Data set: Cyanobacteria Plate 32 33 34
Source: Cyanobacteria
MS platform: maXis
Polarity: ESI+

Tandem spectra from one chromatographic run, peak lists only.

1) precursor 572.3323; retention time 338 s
[(572.3315, 999) | (460.2460, 8) | (459.2443, 25) | (416.2240, 45) | (415.2209, 142) | (375.2279, 11) | (364.1908, 9) | (363.1898, 29) | (345.1784, 49) | (322.1617, 8) | (316.1545, 9) | (302.1561, 10) | (301.1523, 71) | (289.1411, 13) | (250.1426, 10) | (232.1308, 22) | (211.1518, 8) | (210.1492, 35)]

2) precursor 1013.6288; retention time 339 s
[(575.3382, 34) | (574.3372, 60) | (573.3339, 373) | (572.3302, 999) | (466.2838, 84) | (465.2901, 39) | (464.2907, 196) | (462.2739, 38)]

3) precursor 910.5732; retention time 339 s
[(574.3362, 116) | (573.3312, 396) | (572.3298, 999) | (550.3449, 61) | (361.2373, 68)]

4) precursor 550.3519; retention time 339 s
[(550.3512, 999) | (532.3377, 30) | (522.3527, 50) | (397.2682, 27) | (372.2590, 31) | (371.2548, 170) | (301.1837, 46) | (300.1812, 221) | (284.1863, 37) | (257.1870, 36) | (229.1632, 68) | (228.1598, 610) | (211.1523, 32) | (210.1491, 239) | (201.1682, 50) | (200.1654, 456) | (182.1539, 58) | (135.0803, 63)]

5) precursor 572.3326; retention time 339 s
[(572.3318, 999) | (459.2468, 16) | (417.2265, 8) | (416.2229, 43) | (415.2202, 141) | (375.2206, 10) | (363.1894, 32) | (346.1804, 10) | (345.1779, 46) | (322.1611, 8) | (316.1509, 13) | (302.1568, 11) | (301.1524, 66) | (289.1432, 21) | (250.1406, 13) | (232.1311, 24) | (210.1484, 47) | (137.0570, 10)]

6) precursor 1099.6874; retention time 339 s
[(573.3292, 88) | (572.3257, 177) | (554.3071, 39) | (552.3502, 128) | (551.3522, 539) | (550.3486, 999) | (522.3528, 37) | (397.2707, 46) | (371.2536, 161) | (356.2082, 49) | (323.1971, 36) | (300.1797, 54) | (284.1874, 50) | (249.1443, 32) | (229.1635, 49) | (228.1590, 255) | (210.1487, 148) | (200.1646, 42)]

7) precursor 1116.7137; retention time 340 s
[(573.3326, 98) | (572.3309, 999) | (551.3506, 105) | (550.3485, 392) | (371.2534, 35) | (228.1590, 57) | (210.1482, 47)]

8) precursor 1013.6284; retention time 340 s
[(574.3363, 47) | (573.3315, 319) | (572.3303, 999) | (466.2865, 63) | (465.2906, 60) | (464.2870, 206)]

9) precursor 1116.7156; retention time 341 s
[(573.3331, 112) | (572.3299, 999) | (551.3503, 109) | (550.3470, 310) | (228.1568, 60) | (210.1507, 39)]

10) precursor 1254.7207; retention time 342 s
[(1254.7289, 67) | (744.4004, 38) | (707.3893, 49) | (706.3819, 213) | (705.3809, 512) | (661.3883, 36) | (644.3818, 57) | (643.3813, 137) | (574.3456, 76) | (573.3344, 269) | (572.7238, 37) | (572.3297, 999) | (550.3448, 39) | (529.2267, 40) | (467.2239, 53)]

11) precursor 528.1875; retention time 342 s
[(528.1889, 999) | (526.2466, 131) | (471.1708, 58) | (470.1676, 106) | (468.1677, 118) | (147.0205, 68)]

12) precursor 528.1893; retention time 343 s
[(528.1891, 999) | (526.4324, 18) | (526.2401, 37) | (525.4148, 18) | (512.2803, 19) | (471.1677, 35) | (470.1640, 74) | (469.1727, 52) | (468.1654, 127) | (451.1750, 19) | (449.1862, 19) | (448.1858, 29) | (205.1305, 20) | (189.0657, 28) | (161.0610, 24) | (160.0369, 18) | (157.0393, 14) | (153.0901, 14)]

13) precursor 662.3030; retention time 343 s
[(662.3031, 999) | (538.2612, 64) | (537.2571, 102) | (471.2227, 51) | (444.2087, 65) | (439.1998, 52) | (438.1902, 122) | (355.1554, 47) | (330.1422, 58) | (319.1635, 52) | (311.1481, 59) | (302.1439, 83) | (287.1160, 67) | (286.1161, 197) | (221.1171, 75) | (201.0834, 48) | (199.1049, 49) | (133.1024, 57)]

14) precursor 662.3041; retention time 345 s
[(662.3035, 999) | (538.2595, 82) | (537.2573, 207) | (467.1829, 36) | (466.1808, 29) | (444.2128, 79) | (439.1957, 30) | (438.1906, 68) | (426.1878, 28) | (356.1508, 36) | (330.1425, 99) | (319.1614, 44) | (302.1449, 40) | (287.1232, 31) | (286.1159, 218) | (241.0827, 66) | (201.0903, 32) | (154.1268, 25)]

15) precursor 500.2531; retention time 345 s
[(500.2538, 999) | (206.1352, 30) | (205.1224, 752) | (187.1101, 77) | (175.1099, 37) | (172.0826, 37) | (163.0776, 49) | (159.0786, 39) | (158.0993, 27) | (157.0937, 40) | (149.0587, 35) | (148.0516, 49) | (147.0825, 45) | (135.0833, 41) | (121.0641, 44) | (119.0845, 25)]

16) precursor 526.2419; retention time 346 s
[(526.2410, 999) | (524.2150, 9) | (470.1585, 12) | (468.1690, 18) | (346.1703, 15) | (345.1655, 57) | (320.1111, 14) | (305.1149, 11) | (304.1159, 16) | (245.1154, 41) | (220.0572, 8) | (206.1263, 43) | (205.1223, 167) | (205.0682, 9) | (204.0630, 34) | (187.1109, 13) | (160.0368, 87) | (157.0434, 7)]

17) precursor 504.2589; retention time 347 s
[(502.2536, 57) | (448.1831, 50) | (447.1882, 40) | (446.1856, 177) | (271.1085, 47) | (206.1259, 130) | (205.1228, 999) | (187.1128, 41) | (163.0752, 40) | (159.0798, 49) | (157.0408, 41) | (121.0637, 35)]

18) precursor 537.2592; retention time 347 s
[(537.2584, 999) | (534.2469, 20) | (509.2479, 19) | (508.2510, 26) | (507.2509, 49) | (422.1918, 18) | (421.1905, 13) | (420.2640, 19) | (383.2209, 18) | (351.1913, 18) | (323.1432, 32) | (225.1097, 31) | (213.1093, 15) | (206.1305, 22) | (205.1207, 99) | (183.1184, 14) | (177.0996, 15) | (142.0570, 25)]

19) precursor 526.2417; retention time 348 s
[(526.2415, 999) | (523.3372, 9) | (347.1691, 8) | (346.1739, 11) | (345.1659, 52) | (305.1166, 14) | (304.1149, 24) | (245.1146, 63) | (206.1254, 52) | (205.1226, 190) | (205.0633, 18) | (204.0650, 43) | (172.0885, 10) | (163.0762, 10) | (161.0412, 9) | (160.0361, 104) | (159.0796, 8) | (147.0851, 10)]

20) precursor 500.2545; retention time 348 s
[(500.2538, 999) | (498.2980, 9) | (206.1173, 6) | (205.1226, 204) | (187.1136, 15) | (175.1130, 9) | (172.0883, 11) | (159.0834, 14) | (158.0716, 8) | (149.0586, 9) | (147.0807, 21)]

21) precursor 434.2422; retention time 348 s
[(434.2427, 999) | (432.2299, 23) | (338.1683, 48) | (336.1703, 86) | (179.0491, 47) | (168.0811, 22) | (164.1082, 33) | (128.0692, 22)]

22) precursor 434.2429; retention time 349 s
[(434.2428, 999) | (432.2217, 18) | (417.1985, 17) | (404.2520, 19) | (394.6889, 21) | (338.1663, 44) | (337.1707, 27) | (336.1678, 173) | (179.0501, 19) | (168.0666, 18)]

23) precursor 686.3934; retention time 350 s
[(484.3279, 64) | (483.3253, 219) | (482.3223, 999) | (356.2246, 83) | (355.2224, 301) | (327.2269, 50) | (243.1429, 64) | (242.1393, 333) | (211.1527, 32) | (210.1484, 156) | (143.0891, 59) | (142.0863, 483) | (114.0916, 131)]

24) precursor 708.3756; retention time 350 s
[(708.3755, 999) | (550.2913, 74) | (549.2832, 160) | (508.3346, 50) | (436.2460, 52) | (434.2415, 74) | (401.2319, 34) | (375.2126, 63) | (313.1697, 53) | (196.1341, 48)]

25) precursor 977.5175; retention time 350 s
[(503.2517, 89) | (502.2536, 214) | (501.2562, 206) | (500.2537, 999)]

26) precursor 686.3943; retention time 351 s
[(484.3271, 34) | (483.3259, 219) | (482.3220, 999) | (356.2269, 71) | (355.2232, 262) | (354.2333, 36) | (353.2285, 164) | (327.2299, 30) | (243.1399, 53) | (242.1389, 328) | (210.1482, 121) | (143.0889, 48) | (142.0866, 368) | (114.0910, 108)]

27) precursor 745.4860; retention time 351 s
[(745.4859, 999) | (531.3362, 30) | (525.3622, 35) | (524.3632, 98) | (523.3591, 375) | (502.2683, 34) | (500.3122, 24) | (491.3334, 41) | (467.2773, 27) | (462.2480, 33) | (461.2499, 53) | (435.2470, 24) | (434.2415, 73) | (336.1682, 23) | (331.1465, 31) | (309.2036, 77) | (239.1210, 34) | (234.1407, 27)]

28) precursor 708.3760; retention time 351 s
[(708.3763, 999) | (550.2922, 38) | (549.2858, 78) | (437.2481, 51) | (436.2383, 123) | (435.2447, 82) | (434.2451, 129) | (377.2156, 43) | (375.2122, 103) | (361.2360, 35) | (349.2084, 40) | (338.1650, 70) | (325.1714, 53) | (273.0936, 38) | (249.1609, 61) | (234.1480, 41) | (234.1160, 43) | (173.0150, 44)]

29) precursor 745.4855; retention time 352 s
[(745.4845, 999) | (714.4776, 32) | (713.4610, 37) | (531.3276, 35) | (524.3631, 205) | (523.3575, 295) | (461.2499, 42) | (436.2460, 77) | (435.2444, 109) | (434.2408, 334) | (417.1993, 36) | (337.1022, 43) | (331.1535, 42) | (309.2084, 51) | (307.2253, 42) | (245.1555, 39) | (239.1248, 47) | (234.1431, 33)]

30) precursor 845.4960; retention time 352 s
[(437.2435, 49) | (436.2414, 272) | (435.2467, 215) | (434.2435, 999) | (234.1466, 96)]

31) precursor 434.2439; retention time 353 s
[(434.2433, 999) | (432.2267, 25) | (373.1728, 7) | (354.2290, 6) | (353.2302, 10) | (336.1716, 6) | (321.1499, 7) | (289.1187, 5) | (235.1506, 12) | (234.1471, 77) | (173.0184, 5) | (168.0785, 7) | (154.0627, 7) | (145.1019, 6) | (130.0814, 5)]

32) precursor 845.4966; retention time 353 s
[(437.2444, 56) | (436.2405, 254) | (435.2464, 226) | (434.2434, 999) | (234.1467, 101)]

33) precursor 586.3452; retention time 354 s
[(586.3455, 999) | (584.3313, 123) | (515.2793, 27) | (473.2645, 130) | (454.2336, 35) | (417.1985, 63) | (402.2050, 94) | (401.2051, 298) | (374.2049, 41) | (373.2086, 164) | (302.1445, 37) | (301.1492, 97) | (275.1262, 35) | (236.1262, 28) | (234.1477, 27) | (218.1213, 24) | (196.1345, 75) | (173.0809, 24)]

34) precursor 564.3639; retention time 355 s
[(564.3633, 999) | (536.3647, 30) | (385.2686, 77) | (315.1985, 31) | (314.1954, 122) | (285.2153, 44) | (235.1331, 27) | (215.1466, 55) | (214.1439, 416) | (196.1334, 179) | (187.1524, 42) | (186.1489, 299) | (168.1367, 45) | (164.1093, 31) | (154.1243, 46) | (150.1270, 44) | (135.0794, 51) | (132.1031, 47)]

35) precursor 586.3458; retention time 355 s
[(586.3458, 999) | (584.3333, 39) | (514.2830, 22) | (474.2721, 26) | (473.2598, 68) | (417.1941, 27) | (403.2086, 20) | (402.2072, 62) | (401.2031, 346) | (391.2163, 29) | (374.2139, 55) | (373.2095, 120) | (302.1559, 19) | (301.1530, 62) | (275.1213, 23) | (221.1257, 25) | (196.1332, 39) | (192.0998, 23)]

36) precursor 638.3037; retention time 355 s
[(638.3026, 999) | (515.2681, 25) | (514.2580, 73) | (513.2555, 175) | (444.2065, 40) | (442.1800, 32) | (415.1903, 31) | (414.1874, 107) | (402.1915, 36) | (331.1496, 53) | (330.1409, 86) | (319.1575, 28) | (303.1501, 26) | (302.1476, 33) | (286.1157, 256) | (217.0817, 28) | (205.0953, 22) | (177.0917, 21)]

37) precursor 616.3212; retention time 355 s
[(616.3162, 47) | (520.2745, 33) | (519.2679, 93) | (492.2764, 38) | (491.2728, 64) | (421.2036, 33) | (420.2038, 114) | (255.1700, 37) | (197.1277, 50) | (178.0939, 107) | (177.0912, 999) | (159.0806, 84) | (149.0967, 38) | (144.0569, 46)]

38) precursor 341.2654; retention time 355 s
[(341.2651, 999) | (320.1793, 53) | (310.6686, 61) | (214.1466, 123) | (196.1355, 51) | (114.0945, 93)]

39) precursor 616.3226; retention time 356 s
[(520.2770, 33) | (519.2693, 72) | (491.2722, 39) | (420.2014, 123) | (197.1278, 54) | (178.0944, 113) | (177.0915, 999) | (159.0790, 73) | (144.0563, 32)]

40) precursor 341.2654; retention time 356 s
[(341.2662, 999) | (319.6752, 81) | (214.1422, 85) | (161.0903, 82)]

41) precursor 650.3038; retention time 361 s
[(650.3033, 999) | (526.2552, 73) | (525.2559, 141) | (430.1948, 61) | (426.1836, 150) | (343.1502, 139) | (330.1437, 203) | (287.1125, 85) | (286.1161, 457) | (259.1567, 50) | (205.0954, 82)]

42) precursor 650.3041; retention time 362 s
[(650.3033, 999) | (527.2614, 41) | (526.2629, 70) | (525.2552, 305) | (430.1926, 61) | (426.1876, 118) | (343.1527, 109) | (337.2286, 35) | (330.1416, 96) | (306.1541, 42) | (305.1482, 34) | (303.1527, 48) | (302.1423, 32) | (286.1174, 280) | (284.1534, 42) | (234.1483, 33) | (205.0948, 47) | (203.1093, 32)]

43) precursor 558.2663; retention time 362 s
[(558.2647, 999) | (368.1723, 54) | (346.1640, 61) | (345.1643, 60) | (336.1468, 58) | (301.1700, 47) | (245.1120, 87) | (205.1209, 82) | (192.0616, 60)]

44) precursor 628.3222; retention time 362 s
[(625.2574, 62) | (532.2780, 88) | (531.2660, 140) | (504.2784, 71) | (503.2741, 73) | (433.2040, 135) | (432.2016, 215) | (337.2403, 53) | (215.1079, 69) | (204.1086, 111) | (203.1068, 730) | (197.1267, 104) | (175.1119, 52) | (162.1009, 100) | (161.0964, 999) | (133.0734, 64) | (121.0640, 57)]

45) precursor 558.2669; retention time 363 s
[(558.2659, 999) | (556.4390, 35) | (540.2661, 33) | (458.2136, 73) | (345.1654, 119) | (336.1345, 38) | (301.1684, 43) | (245.1125, 94) | (236.0879, 33) | (205.1207, 268) | (205.0915, 29) | (192.0618, 85) | (144.0590, 33)]

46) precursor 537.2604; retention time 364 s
[(537.2540, 195) | (534.2496, 43) | (518.2719, 48) | (206.1248, 137) | (205.1222, 999) | (187.1167, 68) | (172.0912, 46) | (161.0914, 43) | (159.0792, 54) | (149.1032, 80) | (149.0583, 51) | (147.0786, 95)]

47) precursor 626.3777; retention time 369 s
[(626.3734, 92) | (623.0298, 161) | (431.2542, 77) | (416.9929, 56) | (329.9565, 55) | (244.1299, 66) | (203.1044, 63) | (197.1360, 238) | (196.1339, 999) | (180.0998, 60)]

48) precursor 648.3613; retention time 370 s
[(648.3621, 999) | (537.2823, 21) | (536.2714, 27) | (535.2784, 103) | (406.2447, 23) | (405.3158, 26) | (405.2336, 30) | (388.2265, 63) | (387.2231, 259) | (335.2258, 22) | (323.1257, 24) | (284.1257, 24) | (266.1183, 25) | (245.1343, 31) | (244.1318, 35) | (219.1192, 40) | (218.1142, 52) | (197.1370, 43)]

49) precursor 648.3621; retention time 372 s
[(648.3618, 999) | (537.2787, 32) | (536.2807, 48) | (535.2780, 102) | (405.2374, 33) | (389.2279, 35) | (388.2254, 33) | (387.2250, 135) | (384.1779, 16) | (350.1378, 19) | (284.1239, 26) | (266.1173, 19) | (244.1332, 33) | (218.1149, 43) | (217.1313, 16) | (216.1354, 16) | (196.1349, 49) | (168.1386, 20)]

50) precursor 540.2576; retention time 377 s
[(540.2573, 999) | (538.2570, 9) | (360.1870, 18) | (359.1834, 82) | (334.1273, 10) | (319.1343, 15) | (318.1313, 46) | (290.0965, 8) | (278.0648, 7) | (246.1200, 7) | (245.1144, 73) | (207.1289, 9) | (206.1252, 47) | (205.1227, 209) | (205.0668, 15) | (204.0637, 41) | (161.0385, 12) | (160.0367, 95)]

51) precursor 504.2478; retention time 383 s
[(504.2472, 999) | (502.2618, 45) | (501.2498, 39) | (485.3396, 59) | (446.2207, 52) | (444.2202, 53) | (434.2371, 40) | (205.1179, 62) | (172.0981, 43) | (165.0774, 40) | (134.0946, 39)]

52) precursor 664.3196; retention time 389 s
[(664.3203, 999) | (567.2647, 21) | (540.2724, 67) | (539.2727, 133) | (469.2110, 21) | (468.1949, 41) | (445.2085, 19) | (444.2112, 39) | (441.2063, 27) | (440.2043, 115) | (428.1996, 20) | (357.1663, 36) | (330.1396, 66) | (302.1449, 25) | (287.1186, 33) | (286.1161, 153) | (203.1028, 29) | (161.0931, 25)]

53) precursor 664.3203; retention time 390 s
[(664.3196, 999) | (662.3350, 22) | (600.3569, 77) | (567.2728, 23) | (540.3373, 20) | (540.2760, 66) | (539.2714, 128) | (468.1977, 24) | (444.2141, 28) | (440.2047, 67) | (331.1468, 31) | (330.1428, 95) | (302.1430, 23) | (287.1180, 28) | (286.1167, 257) | (243.0966, 23) | (205.0909, 23) | (161.0988, 27)]

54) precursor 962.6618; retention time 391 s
[(601.3652, 51) | (600.3596, 147) | (579.3861, 36) | (387.2990, 46) | (386.2953, 310) | (385.2924, 999)]

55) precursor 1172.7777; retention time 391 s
[(601.3651, 128) | (600.3624, 999) | (580.3833, 32) | (579.3819, 152) | (578.3798, 530) | (399.2862, 34) | (228.1591, 45)]

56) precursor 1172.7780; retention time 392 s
[(601.3643, 126) | (600.3621, 999) | (579.3839, 137) | (578.3795, 349) | (228.1594, 42)]

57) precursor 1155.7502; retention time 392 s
[(602.3624, 87) | (601.3630, 254) | (600.3610, 271) | (580.3832, 83) | (579.3823, 398) | (578.3781, 999) | (575.3522, 128) | (574.3464, 139) | (572.2795, 56) | (399.2831, 76) | (397.2717, 53) | (329.2104, 47) | (328.2071, 174) | (266.1747, 47) | (229.1631, 61) | (228.1603, 237) | (210.1485, 105) | (200.1625, 51)]

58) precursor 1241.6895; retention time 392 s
[(666.3239, 64) | (665.3217, 516) | (664.3195, 999) | (601.3638, 57) | (600.3579, 185)]

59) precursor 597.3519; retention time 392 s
[(597.3479, 89) | (572.3642, 34) | (528.3038, 151) | (488.2759, 36) | (487.2777, 381) | (459.2793, 53) | (449.2682, 40) | (431.2150, 59) | (416.2233, 104) | (415.2206, 999) | (391.2190, 83) | (373.2097, 210) | (319.1617, 41) | (301.1520, 151) | (232.1286, 47) | (210.1498, 88)]

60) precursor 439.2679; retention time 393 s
[(439.2688, 155) | (421.2598, 59) | (320.2366, 44) | (319.2279, 152) | (277.2195, 90) | (223.1968, 45) | (222.1928, 90) | (221.1890, 999) | (209.1863, 40) | (207.1765, 55) | (149.1274, 55) | (123.0804, 132) | (111.0857, 63) | (109.0635, 52)]

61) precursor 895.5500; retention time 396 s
[(895.5468, 999) | (601.3492, 48) | (600.3620, 54)]

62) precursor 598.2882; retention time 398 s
[(598.2872, 999) | (596.3040, 82) | (528.3020, 58) | (487.2715, 58) | (416.2231, 112) | (415.2189, 186) | (413.1829, 59) | (395.1942, 94) | (391.2171, 50) | (373.2094, 116) | (301.1540, 94) | (266.1121, 109) | (244.1316, 88) | (240.0896, 61) | (226.0820, 49) | (212.0660, 61) | (184.1316, 59) | (152.0676, 53)]

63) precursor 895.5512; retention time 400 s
[(895.5501, 999) | (600.3558, 11) | (574.3470, 29) | (196.1317, 29) | (168.1073, 10)]

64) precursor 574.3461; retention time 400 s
[(574.3453, 999) | (530.3250, 26) | (461.2643, 20) | (418.2388, 52) | (417.2357, 142) | (373.2093, 34) | (365.1956, 72) | (347.1905, 69) | (318.1682, 19) | (303.1656, 72) | (250.1405, 25) | (232.1318, 22) | (228.1563, 36) | (212.1275, 70) | (210.1475, 46) | (184.1338, 31) | (145.0459, 17) | (134.0938, 25)]

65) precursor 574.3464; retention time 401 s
[(574.3460, 999) | (462.2671, 14) | (461.2602, 22) | (419.2431, 15) | (418.2375, 43) | (417.2354, 197) | (375.2213, 14) | (365.2001, 33) | (348.1978, 29) | (347.1951, 60) | (333.1779, 18) | (318.1690, 16) | (304.1690, 16) | (303.1675, 102) | (291.1580, 17) | (250.1418, 13) | (232.1299, 32) | (210.1488, 51)]

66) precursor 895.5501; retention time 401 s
[(895.5491, 999) | (892.4007, 14) | (891.4149, 27) | (600.3599, 23) | (575.3479, 23) | (574.3480, 92) | (233.1237, 15) | (228.1595, 14) | (196.1325, 23) | (145.1019, 14)]

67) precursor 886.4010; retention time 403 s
[(886.4010, 999) | (799.3382, 213) | (574.3425, 263) | (489.1937, 164) | (488.1899, 246) | (455.1727, 285) | (453.1746, 275) | (422.2299, 275) | (417.1943, 335) | (332.1357, 131) | (331.1367, 179) | (299.1634, 190) | (289.1787, 271) | (233.1173, 263) | (218.0947, 137) | (178.0774, 183) | (177.0745, 268) | (145.1010, 343)]

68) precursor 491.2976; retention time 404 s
[(491.2966, 999) | (419.1963, 58) | (153.0597, 49)]

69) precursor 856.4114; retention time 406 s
[(856.4103, 999) | (854.4464, 37) | (853.4178, 58) | (489.1931, 45) | (488.1906, 51) | (459.1724, 71) | (458.1746, 59) | (457.1730, 97) | (456.1554, 69) | (427.2015, 35) | (425.1975, 51) | (423.2276, 55) | (422.2253, 96) | (405.1677, 35) | (391.2133, 48) | (338.1821, 40) | (280.1627, 41)]

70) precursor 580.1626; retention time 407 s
[(580.1630, 999) | (578.3792, 589) | (578.1628, 847) | (551.3712, 64) | (463.2570, 44) | (400.2883, 49) | (399.2854, 108) | (328.2080, 143) | (284.1856, 52) | (246.1774, 42) | (230.1591, 41) | (229.1608, 52) | (228.1593, 408) | (210.1496, 179) | (200.1641, 308) | (182.1570, 76) | (135.0815, 61) | (132.1051, 55)]

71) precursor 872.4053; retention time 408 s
[(872.4079, 999) | (600.3677, 41) | (488.1907, 159) | (475.1556, 43) | (474.1648, 91) | (473.1625, 41) | (441.1957, 59) | (422.2313, 141) | (417.2057, 33) | (408.2126, 52) | (407.2010, 42) | (262.1724, 57) | (254.1017, 36) | (244.1067, 98) | (202.1222, 38) | (196.1342, 349)]

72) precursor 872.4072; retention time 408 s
[(872.4070, 999) | (713.3586, 69) | (601.3648, 38) | (503.2662, 68) | (502.2657, 57) | (488.1886, 82) | (475.1628, 58) | (474.1599, 40) | (473.1674, 105) | (441.1921, 39) | (423.2339, 48) | (422.2316, 234) | (408.2195, 55) | (407.2026, 60) | (262.1765, 63) | (253.0787, 64) | (196.1328, 245)]

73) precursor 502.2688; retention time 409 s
[(502.2672, 999) | (251.1638, 34) | (147.1247, 36)]

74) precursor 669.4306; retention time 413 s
[(359.2110, 44) | (358.2034, 285) | (357.2014, 999) | (335.2201, 34) | (298.1852, 78) | (297.1806, 375) | (104.9930, 127)]
